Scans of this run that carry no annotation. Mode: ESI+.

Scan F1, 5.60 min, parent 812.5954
754.5366:100 671.5018:61 184.0720:12 627.5325:6 387.2896:3

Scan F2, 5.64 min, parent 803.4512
219.1738:100 220.1773:82 786.5320:36 221.1802:23 730.4656:6 203.1418:2 744.4688:2

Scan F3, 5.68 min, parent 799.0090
613.5475:100 613.5167:95 184.0687:76 476.3168:68 450.2903:58 626.0298:46 391.2953:44 626.0898:37 621.5027:37 219.1645:34 529.3151:34 526.3221:34 793.5562:31 624.4893:28 781.5453:26 528.3138:25 478.3211:24 391.2771:22 387.2954:22 125.0000:21 479.3356:16 186.0712:15 776.5437:10 774.4802:10 730.5325:10 528.3365:8

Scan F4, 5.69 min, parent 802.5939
219.1741:100 220.1774:48 785.5298:28 743.4615:19 619.4702:17 729.4673:4

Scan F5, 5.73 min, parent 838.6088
780.5537:100 697.5103:72 184.0726:11 696.5058:9 695.5030:5 653.5420:2

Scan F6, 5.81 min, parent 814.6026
673.5090:100 756.5528:69 755.4601:13 631.4609:13 672.5062:12 184.0722:10 671.5017:7 780.5593:4 781.5571:4 386.2757:3

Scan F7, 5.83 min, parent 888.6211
830.5683:100 888.6179:21 628.5374:14 184.0728:8 627.5341:2

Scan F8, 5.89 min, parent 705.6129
184.0731:100 185.0762:39 186.0778:17 687.5690:6 124.9994:3 703.3330:3

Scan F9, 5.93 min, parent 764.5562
623.5032:100 706.5380:51 184.0727:15 337.2744:2

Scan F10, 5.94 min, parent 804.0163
184.0731:100 745.5558:63 804.0187:36 620.4698:27 745.4808:27 413.2670:22 744.4684:15 648.5073:14 621.4764:12 621.5028:11 783.5557:8 783.5823:7 778.5437:7 783.4357:7 744.5690:6 779.5611:4 757.5558:4 124.9984:3 743.4966:3 663.5062:3 784.5987:3 648.5289:3 146.9799:3 801.5278:3 801.9914:3 778.5742:3 185.0711:3 621.4524:2 595.4711:2

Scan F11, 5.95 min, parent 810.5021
810.5099:100 669.4874:22 767.4625:12 184.0731:10 185.0764:3 186.0771:3 647.5004:2 625.5066:2 687.4972:1 164.0079:1 187.0811:1 728.5206:1

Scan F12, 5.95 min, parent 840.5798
699.5252:100 782.5699:64 698.5219:14 697.5141:8 184.0725:6 781.4722:5 651.5305:5 655.5531:4 657.4803:4

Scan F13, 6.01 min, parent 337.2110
59.0640:100 337.2105:67 254.1570:4

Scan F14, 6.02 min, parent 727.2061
727.2036:100 586.4974:23 59.0631:16 184.0719:10 586.4692:9 585.5090:5 585.4888:4 544.4981:2 449.3502:1

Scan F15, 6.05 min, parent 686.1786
686.1807:100 355.0685:62 371.1016:38 281.0504:25 429.0883:13 223.0627:11 297.0811:11 266.9984:6 207.0303:5 341.0150:5 373.0805:4 669.1558:4 447.0963:3

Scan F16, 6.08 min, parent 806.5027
184.0725:100 803.9969:34 124.9997:12 496.3395:10 184.8565:9 185.0649:9 185.1682:6 86.0973:5 550.3289:5 184.9642:5 623.5005:3 478.3288:3 166.0627:2

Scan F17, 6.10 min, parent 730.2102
184.0718:100 185.0786:14 184.0987:4 124.9910:3 86.0967:2

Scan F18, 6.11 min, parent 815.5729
806.5685:100 807.5721:92 674.5217:39 184.0731:20 673.5195:2

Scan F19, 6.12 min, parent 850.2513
850.2506:100 355.0694:34 371.0996:28 445.1194:17 815.2122:15 429.0907:13 341.0191:9 281.0507:8 503.1090:5 665.5494:4 266.9977:4 519.1389:3 297.0824:3 223.0627:3 577.1267:2 415.0331:1 593.1526:1 389.1132:1 221.0827:1 207.0304:1 799.1858:1

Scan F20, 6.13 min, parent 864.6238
806.5703:100 723.5345:48 184.0730:9

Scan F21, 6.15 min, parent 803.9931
783.5715:100 782.5679:78 184.0715:67 784.5846:34 662.5153:15 732.5645:15 185.0752:8 745.4847:6 784.5422:6 621.4865:4 603.5211:4 780.0911:3 219.1654:2 782.6249:2 187.1010:2 186.0753:2 720.5846:2

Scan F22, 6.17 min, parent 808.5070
184.0715:100 185.0742:51 186.0760:27 805.9963:13 124.9986:8 86.0965:3 497.3414:3

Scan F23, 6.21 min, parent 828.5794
769.4784:100 645.4822:82 806.5703:20 807.5685:20 184.0734:9 623.5054:9 673.5166:4

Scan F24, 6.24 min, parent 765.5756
624.5054:100 623.5029:24 313.2742:2 622.5163:2

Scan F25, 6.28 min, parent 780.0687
759.5707:100 758.5723:49 184.0733:49 760.5774:33 624.5049:24 185.0779:9 638.5311:8 721.5109:8 721.4772:7 758.6170:6 625.5159:4 597.4916:3 597.4691:3 623.5037:3 721.4385:2 638.5488:2 597.5266:2

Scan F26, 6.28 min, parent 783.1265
184.0726:100 124.9994:5 185.0752:4 86.0972:2 780.0717:2

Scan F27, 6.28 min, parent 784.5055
184.0727:100 185.0759:47 186.0773:22 782.0707:9 124.9993:4

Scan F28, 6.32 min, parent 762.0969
184.0732:100 185.0763:39 186.0770:30 187.0813:5 124.9999:5

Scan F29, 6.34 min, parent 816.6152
758.5681:100 675.5294:24 184.0732:13 808.5807:3 806.5711:2 809.5896:2 807.5684:2

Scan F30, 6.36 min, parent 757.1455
184.0735:100 185.0758:9 579.5432:5

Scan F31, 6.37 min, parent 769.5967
580.5378:100 600.5053:18 628.5265:11 579.5328:11 752.5474:9 599.5046:3 626.5242:3 627.5302:2

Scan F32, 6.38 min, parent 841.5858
700.5378:100 656.5689:14 783.5648:9 699.5338:7 758.5721:2

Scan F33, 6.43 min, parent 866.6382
725.5485:100 808.5839:60 184.0728:6

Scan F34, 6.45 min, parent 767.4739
626.5221:100 625.5198:18 339.2895:4 340.2930:4

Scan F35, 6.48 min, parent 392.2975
149.0239:100 150.0271:62 167.0347:18 168.0366:11 280.1633:9 279.1574:7 121.0284:6 71.0854:6 57.0731:3 122.0288:3 280.1487:2

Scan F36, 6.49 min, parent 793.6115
652.5380:100 184.0735:20 651.5324:9 185.0763:5 186.0781:2

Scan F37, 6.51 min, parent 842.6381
784.5857:100 701.5500:46 184.0732:10 783.4948:6 659.4980:4 657.5712:2

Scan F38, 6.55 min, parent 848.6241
790.5675:100 184.0721:22 788.4824:7 185.0773:3

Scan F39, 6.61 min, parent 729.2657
184.0720:100 711.5818:23 711.6157:12

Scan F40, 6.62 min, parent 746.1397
184.0729:100 734.5683:64 735.5703:61 697.4825:10 698.4800:7 573.4873:6 551.5024:5 185.0766:4 574.4870:4 478.3312:4 736.5764:2 124.9987:2

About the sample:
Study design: Tibialis anterior muscle from wild type mice and mdx/mTR mice, a model of muscular dystrophy, was profiled by metabolomics and shotgun lipidomics. The two genotype groups (6 mice each) are compared.
Run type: pooled QC
Method: positive mode
Study: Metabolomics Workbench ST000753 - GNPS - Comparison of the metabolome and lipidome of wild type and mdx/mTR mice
